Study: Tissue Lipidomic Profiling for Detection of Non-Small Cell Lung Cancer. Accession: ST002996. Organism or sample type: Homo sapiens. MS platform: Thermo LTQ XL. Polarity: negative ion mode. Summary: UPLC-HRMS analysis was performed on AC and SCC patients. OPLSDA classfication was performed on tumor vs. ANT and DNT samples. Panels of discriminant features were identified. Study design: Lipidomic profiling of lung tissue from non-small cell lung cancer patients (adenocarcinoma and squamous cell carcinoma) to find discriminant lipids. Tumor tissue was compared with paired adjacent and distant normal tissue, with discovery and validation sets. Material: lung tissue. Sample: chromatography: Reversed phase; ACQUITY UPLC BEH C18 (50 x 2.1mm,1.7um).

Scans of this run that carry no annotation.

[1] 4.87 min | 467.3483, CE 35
|Product m/z|Relative intensity|
|:---|:---|
|50.0396|76|
|81.8784|98|
|95.0671|96|
|379.0142|100|

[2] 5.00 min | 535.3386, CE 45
|Product m/z|Relative intensity|
|:---|:---|
|61.9871|85|
|65.9970|75|
|242.9948|100|
|347.1858|94|
|433.4274|93|

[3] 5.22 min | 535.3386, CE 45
|Product m/z|Relative intensity|
|:---|:---|
|51.0219|78|
|66.9805|85|
|152.0205|96|
|152.9149|95|
|298.8093|100|

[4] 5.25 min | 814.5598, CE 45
|Product m/z|Relative intensity|
|:---|:---|
|77.1127|16|
|91.4832|100|
|103.8277|16|
|132.4937|14|
|139.3197|15|
|161.0560|18|

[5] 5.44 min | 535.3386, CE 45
|Product m/z|Relative intensity|
|:---|:---|
|72.2092|22|
|73.6466|19|
|91.4851|100|
|154.6990|26|
|493.3664|22|

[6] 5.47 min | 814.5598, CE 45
|Product m/z|Relative intensity|
|:---|:---|
|62.3896|13|
|67.1523|17|
|89.6192|14|
|91.4862|100|
|106.1944|17|
|121.8717|17|
|132.8008|21|
|144.6708|16|
|379.3771|17|

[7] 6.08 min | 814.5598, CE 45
|Product m/z|Relative intensity|
|:---|:---|
|68.9943|100|
|75.9200|36|
|78.9576|64|
|92.0845|29|
|112.9840|54|
|119.1196|31|
|305.2509|37|
|399.2498|42|
|462.2376|35|

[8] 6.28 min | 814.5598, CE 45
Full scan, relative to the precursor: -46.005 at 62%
|Product m/z|Relative intensity|
|:---|:---|
|57.5475|17|
|67.5107|18|
|78.9575|31|
|79.4261|18|
|80.2182|21|
|88.4760|21|
|91.4814|38|
|91.4875|100|
|159.1275|22|
|171.6914|23|
|175.2554|26|
